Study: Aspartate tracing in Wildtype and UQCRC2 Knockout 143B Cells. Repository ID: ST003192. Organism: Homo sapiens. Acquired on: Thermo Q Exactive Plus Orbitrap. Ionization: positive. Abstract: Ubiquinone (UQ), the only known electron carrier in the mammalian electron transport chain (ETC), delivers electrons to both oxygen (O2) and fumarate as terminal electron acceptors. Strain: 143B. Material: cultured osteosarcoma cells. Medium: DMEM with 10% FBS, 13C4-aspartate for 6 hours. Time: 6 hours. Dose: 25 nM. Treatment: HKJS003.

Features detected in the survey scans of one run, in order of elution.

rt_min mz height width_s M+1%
5.29 220.169 3.5e4 25 -
5.31 176.066 2.3e5 28 -
5.31 132.106 2.1e5 32 -
5.31 209.092 2.0e5 16 -
5.31 370.233 1.1e5 38 -
5.31 326.192 1.1e5 29 -
5.31 183.113 8.3e4 22 -
5.31 503.413 7.0e4 35 -
5.31 154.086 6.7e4 110 -
5.31 387.153 6.6e4 26 -
5.31 365.158 6.5e4 35 -
5.31 132.093 6.0e4 10 -
5.31 421.199 5.7e4 38 -
5.31 246.144 5.7e4 29 -
5.31 422.183 5.3e4 20 -
5.31 132.052 4.7e4 10 -
5.31 161.132 4.7e4 20 -
5.31 213.112 4.7e4 44 -
5.31 124.112 4.4e4 32 -
5.31 204.137 4.2e4 32 -
5.31 758.567 4.0e4 9 -
5.31 450.210 4.0e4 12 -
5.31 410.183 3.7e4 13 -
5.31 272.070 3.7e4 19 -
5.31 227.127 3.7e4 30 -
5.31 267.143 3.1e4 26 -
5.34 144.102 1.4e5 28 -
5.34 132.095 1.3e5 14 -
5.34 761.586 7.8e4 35 -
5.34 552.185 5.6e4 29 -
5.34 204.111 4.5e4 16 -
5.34 145.985 4.4e4 46 -
5.34 109.065 4.3e4 7 -
5.34 104.037 4.3e4 29 -
5.36 416.260 1.6e5 17 26
5.36 193.095 1.3e5 77 -
5.36 212.081 1.0e5 23 -
5.36 446.167 7.4e4 94 -
5.36 332.144 5.4e4 13 -
5.36 530.203 4.9e4 12 -
5.36 438.241 4.7e4 14 -
5.36 75.094 4.4e4 26 -
5.36 156.077 4.2e4 42 -
5.36 703.572 4.0e4 20 -
5.36 396.331 3.1e4 9 -
5.38 341.097 1.4e5 28 -
5.38 221.092 7.6e4 22 -
5.38 132.112 5.7e4 12 -
5.38 74.099 4.6e4 17 -
5.38 734.566 4.4e4 17 -
5.38 152.100 3.7e4 19 -
5.41 228.098 2.0e5 19 -
5.41 215.094 1.1e5 96 -
5.41 160.116 3.9e4 12 -
5.41 121.101 3.5e4 29 -
5.41 124.039 3.5e4 110 -
5.41 352.305 3.4e4 13 -
5.41 121.028 3.1e4 9 -
5.43 168.069 1.1e5 39 -
5.43 270.074 7.8e4 29 -
5.43 245.149 5.1e4 28 -
5.43 204.138 4.9e4 14 -
5.43 295.226 4.5e4 70 -
5.43 177.127 3.8e4 12 -
5.46 204.115 1.0e5 12 -
5.46 236.124 9.6e4 36 -
5.46 300.120 6.9e4 17 -
5.46 343.093 5.8e4 28 -
5.46 169.097 4.2e4 19 -
5.46 174.076 3.8e4 19 -
5.48 157.061 6.9e4 14 -
5.48 335.278 4.0e4 29 -
5.51 145.049 9.4e4 17 -
5.51 175.119 3.5e4 13 -
5.51 210.196 3.2e4 16 -
5.51 287.080 3.1e4 12 -
5.53 212.103 1.7e5 90 -
5.53 76.076 1.6e5 16 -
5.53 85.029 1.5e5 13 -
5.53 304.190 4.4e4 7 -
5.53 205.120 4.3e4 13 -
5.53 223.096 3.6e4 30 -
5.53 138.055 3.6e4 20 -
5.53 237.184 3.0e4 10 -
5.55 212.081 8.1e4 23 -
5.55 158.081 7.7e4 32 -
5.55 257.149 5.8e4 49 -
5.55 284.294 5.5e4 64 -
5.55 161.132 4.9e4 16 -
5.55 201.123 4.3e4 51 -
5.55 274.216 4.2e4 46 -
5.55 192.102 4.0e4 54 -
5.55 205.121 4.0e4 14 -
5.55 105.111 3.5e4 20 -
5.55 212.195 3.1e4 12 -
5.58 73.029 4.9e4 17 -
5.58 115.123 4.4e4 12 -
5.58 126.128 3.9e4 30 -
5.58 186.149 3.8e4 36 -
5.58 109.065 2.8e4 12 -
